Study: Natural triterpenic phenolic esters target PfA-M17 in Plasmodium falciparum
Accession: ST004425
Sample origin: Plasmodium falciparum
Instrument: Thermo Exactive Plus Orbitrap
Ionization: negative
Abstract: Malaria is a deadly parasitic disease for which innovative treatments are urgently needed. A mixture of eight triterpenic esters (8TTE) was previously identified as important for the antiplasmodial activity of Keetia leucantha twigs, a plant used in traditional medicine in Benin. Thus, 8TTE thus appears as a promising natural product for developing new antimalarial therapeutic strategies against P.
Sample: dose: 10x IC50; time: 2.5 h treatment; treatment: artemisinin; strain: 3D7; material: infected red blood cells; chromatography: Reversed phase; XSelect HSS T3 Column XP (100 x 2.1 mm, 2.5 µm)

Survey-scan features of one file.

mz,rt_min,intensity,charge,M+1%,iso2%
408.310,20.24,4.5e5,-,-,-
359.266,20.24,4.1e5,-,-,-
593.524,20.24,4.1e5,-,-,-
607.467,20.25,2.1e6,1,37,-
640.488,20.25,8.4e5,1,36,-
778.556,20.25,8.2e5,1,53,-
354.264,20.26,4.3e6,1,23,-
309.254,20.26,4.3e6,1,19,-
371.254,20.26,2.8e6,1,18,-
302.188,20.26,2.6e6,1,21,35
345.230,20.26,2.2e6,-,-,-
469.327,20.26,1.7e6,1,30,-
650.509,20.26,9.5e5,1,39,-
493.363,20.26,8.6e5,-,-,-
744.551,20.26,8.4e5,-,-,-
434.290,20.26,8.3e5,-,-,-
446.273,20.26,8.2e5,-,-,-
347.227,20.26,7.2e5,-,-,-
438.304,20.26,4.7e5,-,-,-
347.209,20.26,4.3e5,-,-,-
463.316,20.27,3.7e6,1,24,-
435.285,20.27,2.5e6,1,25,-
694.535,20.27,2.2e6,1,40,-
387.285,20.27,2.1e6,1,23,-
439.272,20.27,8.8e5,-,-,-
401.264,20.27,8.6e5,-,-,-
370.270,20.27,5.4e5,-,-,-
360.252,20.27,5.0e5,-,-,-
449.337,20.27,4.6e5,-,-,-
281.194,20.27,4.3e5,-,-,-
416.275,20.27,4.2e5,-,-,-
619.434,20.30,2.8e6,1,35,-
326.305,20.30,2.7e6,-,-,-
329.243,20.30,1.4e6,1,19,-
383.327,20.30,4.5e5,-,-,-
262.180,20.31,2.4e6,1,19,-
410.301,20.31,7.6e5,-,-,-
341.215,20.31,4.1e5,-,-,-
568.540,20.32,1.1e6,1,36,-
443.384,20.32,6.8e5,-,-,-
433.246,20.33,9.9e5,-,-,-
255.207,20.33,4.2e5,-,-,-
411.358,20.34,3.2e6,1,26,-
347.233,20.34,1.0e6,1,26,-
353.316,20.34,7.9e5,-,-,-
447.334,20.34,6.1e5,-,-,-
415.307,20.34,6.0e5,-,-,-
668.484,20.34,5.1e5,-,-,-
333.230,20.35,2.7e6,-,-,-
376.231,20.35,2.1e6,-,-,-
334.238,20.35,1.9e6,1,23,-
568.468,20.35,1.7e6,1,34,-
624.494,20.35,1.6e6,1,36,-
553.421,20.35,1.5e6,1,36,-
466.363,20.35,1.3e6,1,26,-
375.235,20.35,1.1e6,-,-,-
335.228,20.35,1.0e6,-,-,-
331.259,20.35,6.6e5,-,-,-
610.478,20.35,1.3e6,1,38,-
640.489,20.35,1.2e6,1,36,-
603.436,20.35,5.6e5,-,-,-
324.254,20.35,5.4e5,-,-,-
331.227,20.35,5.2e5,-,-,-
368.199,20.35,5.2e5,-,-,-
682.571,20.35,4.0e5,-,-,-
340.212,20.36,2.1e6,-,-,-
461.301,20.36,1.7e6,1,31,-
250.180,20.36,1.4e6,1,16,-
479.311,20.36,9.9e5,1,26,-
570.447,20.36,6.7e5,1,36,-
420.274,20.36,5.2e5,-,-,-
381.311,20.36,4.4e5,-,-,-
442.327,20.36,4.2e5,-,-,-
566.415,20.36,4.0e5,-,-,-
356.280,20.36,4.0e5,-,-,-
465.295,20.37,1.7e6,1,24,-
308.222,20.37,1.4e6,1,20,-
375.241,20.37,1.2e6,1,22,30
297.152,20.37,9.5e5,-,-,-
288.217,20.37,9.4e5,-,-,-
279.243,20.37,8.8e5,-,-,-
437.337,20.38,2.5e6,1,29,-
375.264,20.38,2.3e6,1,28,-
352.268,20.38,1.4e6,-,-,-
263.164,20.39,1.4e6,-,-,-
336.254,20.39,1.1e6,1,18,-
422.290,20.39,1.1e6,1,25,27
346.201,20.39,1.1e6,1,26,-
364.260,20.39,6.2e5,-,-,-
405.311,20.39,5.6e5,-,-,-
525.426,20.39,4.0e5,-,-,-
413.337,20.40,1.1e6,1,27,-
400.269,20.40,7.4e5,-,-,-
265.180,20.40,4.8e5,-,-,-
267.207,20.42,1.6e6,1,17,-
354.264,20.43,4.3e6,1,21,-
320.222,20.43,1.5e6,1,22,-
410.290,20.43,5.6e5,-,-,-
471.342,20.43,4.9e5,-,-,-
302.233,20.44,3.4e6,1,18,-
343.295,20.44,3.2e6,1,22,-
471.379,20.44,1.4e6,1,28,-
334.286,20.44,5.3e5,-,-,-
404.220,20.44,4.0e5,-,-,-
368.243,20.45,3.0e6,1,21,-
327.264,20.45,4.2e5,-,-,-
397.306,20.46,3.5e6,1,23,-
373.262,20.46,1.0e6,-,-,-
321.217,20.46,5.3e5,-,-,-
425.337,20.47,3.7e6,1,27,-
407.290,20.47,2.4e6,1,26,-
349.249,20.47,2.4e6,1,23,-
298.238,20.47,1.5e6,1,17,-
393.348,20.47,1.2e6,1,22,-
467.311,20.47,1.1e6,1,27,-
537.389,20.47,6.5e5,-,-,-
427.236,20.47,5.1e5,-,-,-
265.228,20.47,4.4e5,-,-,-
414.296,20.48,2.0e6,1,20,-
371.327,20.48,9.9e5,-,-,-
428.264,20.48,5.5e5,-,-,-
475.317,20.48,4.2e5,-,-,-
365.280,20.49,3.4e6,1,22,-
401.257,20.49,8.4e5,-,-,-
415.353,20.49,8.2e5,-,-,-
269.211,20.49,7.8e5,-,-,-
320.199,20.49,4.9e5,-,-,-
419.291,20.50,1.9e6,1,19,-
254.248,20.50,9.1e5,-,-,-
447.306,20.50,6.5e5,-,-,-
463.300,20.50,5.5e5,-,-,-
457.327,20.50,5.4e5,-,-,-
447.322,20.50,5.0e5,1,35,-
455.421,20.50,1.8e6,1,30,-
390.288,20.50,1.4e6,-,-,-
479.384,20.50,6.3e5,-,-,-
535.374,20.50,6.0e5,1,31,-
392.286,20.50,4.8e5,-,-,-
436.269,20.50,4.8e5,-,-,-
414.333,20.51,2.8e6,1,22,-
354.312,20.51,1.5e6,1,20,-
300.217,20.53,1.4e6,1,15,-
389.280,20.53,8.0e5,-,-,-
429.368,20.53,4.3e5,-,-,-
676.160,20.54,5.1e5,1,39,-
346.259,20.55,4.0e6,1,19,-
416.264,20.55,1.4e6,1,22,-
477.332,20.55,7.7e5,1,29,-
402.285,20.55,4.0e5,-,-,-
355.296,20.56,2.4e6,1,22,-
411.358,20.56,1.9e6,1,26,-
309.173,20.56,1.3e6,-,-,-
366.264,20.56,8.2e5,1,18,-
454.328,20.56,7.7e5,1,27,-
333.239,20.56,5.1e5,-,-,-
407.267,20.56,4.7e5,-,-,-
251.164,20.56,4.1e5,-,-,-
302.233,20.57,2.0e6,1,17,-
491.348,20.57,6.7e5,1,27,-
461.322,20.57,4.9e5,-,-,-
480.343,20.57,4.1e5,-,-,-
307.238,20.58,1.1e6,1,18,-
401.301,20.59,2.9e6,1,22,-
481.400,20.59,2.2e6,1,29,-
511.374,20.59,6.2e5,1,34,-
316.248,20.59,4.3e5,-,-,-
385.342,20.60,3.9e6,1,24,-
415.316,20.60,3.3e6,1,24,-
367.259,20.60,3.0e6,-,-,-
370.259,20.60,2.9e6,1,20,-
383.291,20.60,2.8e6,1,23,-
453.332,20.60,2.5e6,1,29,-
389.257,20.60,2.4e6,1,20,27
476.384,20.60,1.3e6,1,30,-
447.359,20.60,1.0e6,1,23,-
403.236,20.60,9.0e5,1,22,30
331.238,20.60,6.5e5,-,-,-
440.312,20.60,6.2e5,-,-,-
441.368,20.60,4.9e5,-,-,-
333.254,20.60,4.9e5,-,-,-
449.301,20.61,1.9e6,1,29,-
252.160,20.61,1.5e6,1,13,-
279.163,20.61,4.5e5,-,-,-
321.254,20.62,8.0e5,-,-,-
443.311,20.62,6.8e5,1,25,-
348.253,20.63,2.6e6,1,24,-
452.384,20.63,1.5e6,1,29,-
391.272,20.63,8.9e5,-,-,-
440.300,20.63,6.1e5,-,-,-
740.470,20.63,5.8e5,1,44,-
406.236,20.63,5.8e5,-,-,-
325.285,20.64,3.0e6,1,21,-
361.262,20.64,2.9e6,1,19,29
445.306,20.64,9.7e5,1,28,-
413.337,20.64,9.3e5,1,25,-
388.225,20.64,9.0e5,1,21,33
638.402,20.64,6.0e5,-,-,-
271.227,20.64,4.7e5,-,-,-
309.254,20.64,4.3e5,-,-,-
409.342,20.64,3.9e5,-,-,-
386.290,20.65,4.0e6,1,23,-
262.180,20.65,1.7e6,1,19,-
256.191,20.65,1.1e6,-,-,-
417.321,20.65,6.7e5,1,23,-
311.168,20.66,1.4e6,1,19,-
389.290,20.66,6.0e5,-,-,-
377.265,20.67,4.2e5,-,-,-
439.316,20.69,3.1e6,1,25,-
337.285,20.69,1.7e6,1,21,-
322.238,20.69,1.1e6,1,21,-
379.296,20.69,9.5e5,1,21,-
473.322,20.69,4.6e5,-,-,-
277.180,20.69,4.1e5,-,-,-
357.239,20.70,2.0e6,1,20,-
439.280,20.70,9.4e5,-,-,-
353.199,20.70,7.4e5,-,-,-
352.248,20.71,2.1e6,1,23,-
379.259,20.71,1.2e6,1,26,-
439.353,20.71,4.8e5,-,-,-
269.223,20.72,3.7e6,1,17,-
466.363,20.73,9.5e5,1,26,-
459.298,20.73,9.1e5,-,-,-
451.353,20.73,6.7e5,1,32,-
421.379,20.73,6.5e5,-,-,-
264.196,20.74,1.7e6,1,19,-
468.343,20.74,4.0e5,-,-,-
431.339,20.75,6.6e5,-,-,-
399.322,20.76,4.5e6,1,25,-
455.384,20.76,4.5e6,1,28,4
449.301,20.76,2.8e6,1,27,-
390.264,20.76,2.5e6,1,24,-
447.306,20.76,1.4e6,-,-,-
485.277,20.76,5.8e5,-,-,-
403.295,20.77,1.2e6,1,26,19
773.531,20.77,9.8e5,1,49,-
784.511,20.77,8.3e5,1,51,-
373.306,20.77,8.3e5,-,-,-
363.264,20.77,7.8e5,-,-,-
808.511,20.77,7.8e5,-,-,-
293.186,20.77,7.4e5,-,-,-
498.426,20.77,5.9e5,-,-,-
321.230,20.77,4.6e5,-,-,-
375.277,20.77,4.3e5,-,-,-
397.306,20.78,3.1e6,1,24,-
455.348,20.78,1.3e6,1,26,-
414.313,20.78,1.3e6,-,-,-
378.337,20.78,1.2e6,1,23,-
373.262,20.78,9.8e5,1,21,30
714.506,20.78,9.5e5,1,45,-
413.374,20.78,9.3e5,1,24,-
380.280,20.78,8.8e5,1,23,-
353.316,20.78,7.7e5,1,26,-
596.572,20.78,7.5e5,1,32,-
397.225,20.78,6.2e5,-,-,-
416.311,20.78,4.8e5,-,-,-
388.249,20.78,4.5e5,-,-,-
448.307,20.80,4.2e5,-,-,-
481.327,20.81,2.7e6,1,27,-
414.285,20.81,8.3e5,1,24,-
457.283,20.81,6.2e5,-,-,-
359.254,20.81,4.0e6,1,19,-
392.243,20.81,6.5e5,-,-,-
793.603,20.81,4.4e5,1,44,-
258.206,20.82,1.7e6,1,15,-
445.306,20.82,1.5e6,1,25,12
536.405,20.82,4.5e5,1,33,-
477.314,20.83,2.3e6,1,21,-
469.327,20.83,1.6e6,1,26,-
743.588,20.83,1.4e6,1,43,-
432.311,20.83,1.2e6,-,-,-
404.267,20.83,1.1e6,1,20,32
476.318,20.83,1.1e6,-,-,-
740.588,20.83,1.1e6,1,43,-
456.343,20.83,7.7e5,1,22,-
251.248,20.83,4.8e5,-,-,-
412.269,20.84,3.9e6,1,25,-
407.327,20.84,2.3e6,1,26,-
451.316,20.84,1.5e6,1,27,-
407.267,20.84,1.4e6,1,16,25
470.366,20.84,6.2e5,-,-,-
458.314,20.84,5.0e5,-,-,-
438.333,20.84,4.6e5,-,-,-
598.442,20.84,4.4e5,-,-,-
653.520,20.86,6.3e5,1,41,-
453.332,20.87,3.0e6,1,26,-
656.520,20.87,9.3e5,1,38,-
482.358,20.87,7.7e5,1,27,-
779.624,20.87,5.7e5,1,44,-
397.342,20.87,5.2e5,-,-,-
471.379,20.88,9.9e5,1,28,-
447.334,20.88,4.3e5,-,-,-
342.264,20.89,2.5e6,1,21,-
429.332,20.89,2.5e6,1,26,-
345.243,20.89,4.5e5,-,-,-
346.239,20.90,3.4e6,1,16,6
443.384,20.90,2.0e6,1,26,-
443.303,20.90,1.8e6,1,31,27
692.556,20.90,1.1e6,1,39,-
569.452,20.90,8.4e5,1,30,-
390.247,20.91,3.5e6,1,14,-
430.280,20.91,3.1e6,1,25,-
389.250,20.91,1.6e6,1,16,30
764.521,20.91,1.3e6,-,-,-
373.270,20.91,7.7e5,-,-,-
363.241,20.91,5.4e5,-,-,-
638.509,20.91,4.4e5,-,-,-
327.264,20.91,4.2e5,-,-,-
362.269,20.91,4.0e5,-,-,-
483.379,20.94,1.4e6,1,27,-
269.223,20.94,1.2e6,-,-,-
404.304,20.94,1.1e6,-,-,-
435.285,20.94,1.0e6,1,28,43
368.327,20.94,9.6e5,1,23,-
324.253,20.94,6.7e5,1,24,-
481.400,20.95,1.8e6,1,28,-
376.261,20.95,1.2e6,1,19,-
740.522,20.95,9.3e5,1,44,-
836.536,20.95,7.3e5,-,-,-
461.322,20.95,6.7e5,1,24,-
262.180,20.95,6.6e5,-,-,-
765.524,20.95,6.1e5,-,-,-
305.211,20.95,4.6e5,-,-,-
417.288,20.95,4.6e5,-,-,-
809.514,20.95,4.3e5,-,-,-
343.259,20.96,2.2e6,1,14,-
429.368,20.96,5.1e5,-,-,-
626.509,20.96,4.9e5,-,-,-
267.196,20.96,4.2e5,-,-,-
325.183,20.96,1.3e6,1,23,-
499.374,20.96,8.4e5,1,27,-
512.442,20.96,6.8e5,1,30,-
475.329,20.96,5.0e5,-,-,-
453.369,20.97,1.3e6,1,28,-
336.254,20.97,1.2e6,1,25,-
369.311,20.97,7.0e5,1,24,-
359.290,20.97,5.5e5,-,-,-
414.332,20.97,5.1e5,-,-,-
390.288,20.97,5.0e5,-,-,-
624.530,20.97,4.1e5,-,-,-
625.525,21.00,4.4e6,1,39,7
334.238,21.00,2.9e6,1,22,-
567.484,21.00,2.4e6,1,34,7
389.263,21.00,1.6e6,1,19,-
568.431,21.00,1.1e6,1,34,-
388.266,21.00,7.8e5,-,-,-
578.488,21.00,6.0e5,1,32,-
319.215,21.00,5.8e5,-,-,-
344.258,21.01,1.3e6,1,15,85
405.311,21.01,5.3e5,1,27,-
424.353,21.01,4.1e5,-,-,-
472.330,21.01,4.1e5,-,-,-
284.237,21.01,4.0e5,-,-,-
568.468,21.02,6.1e5,1,37,-
465.332,21.03,4.0e6,1,28,4
343.296,21.03,1.2e6,1,20,-
496.374,21.03,5.9e5,1,29,-
399.358,21.04,1.5e6,1,25,-
493.363,21.04,5.9e5,1,26,-
621.530,21.04,5.6e5,1,41,-
448.306,21.05,6.3e5,1,25,-
337.285,21.08,2.0e6,1,22,-
373.262,21.08,1.8e6,1,41,-
387.322,21.08,5.8e5,-,-,-
475.391,21.09,2.2e6,1,25,-
367.296,21.09,1.3e6,1,23,-
568.504,21.09,9.7e5,1,32,-
519.398,21.09,7.2e5,1,32,-
457.363,21.09,6.8e5,1,25,-
399.322,21.10,2.1e6,1,24,-
332.224,21.10,6.2e5,-,-,-
474.395,21.10,5.9e5,-,-,-
469.363,21.12,4.4e6,1,28,5
384.275,21.12,2.8e6,1,23,-
377.280,21.12,8.0e5,1,26,-
397.342,21.12,5.3e5,1,22,-
380.280,21.12,5.2e5,1,25,-
324.253,21.12,5.0e5,-,-,-
365.280,21.12,1.9e6,1,25,-
432.383,21.13,2.0e6,1,31,-
401.337,21.13,8.6e5,1,24,-
409.342,21.13,6.1e5,1,27,-
429.296,21.14,1.4e6,1,25,-
485.358,21.14,1.0e6,1,29,-
430.327,21.14,4.7e5,-,-,-
444.343,21.14,4.3e5,-,-,-
355.296,21.15,3.6e6,-,-,-
369.275,21.15,2.4e6,1,20,-
461.314,21.16,4.5e5,1,25,-
263.164,21.17,3.7e6,1,18,-
430.280,21.17,2.0e6,1,23,-
486.390,21.17,1.3e6,1,29,-
445.319,21.17,8.7e5,1,25,26
311.222,21.17,5.5e5,-,-,-
357.311,21.18,1.7e6,1,24,-
443.384,21.18,1.6e6,1,28,-
417.332,21.18,8.7e5,1,29,-
428.337,21.18,6.3e5,1,26,-
340.285,21.18,4.6e5,-,-,-
376.261,21.19,2.9e6,1,20,-
528.473,21.20,5.3e5,1,37,-
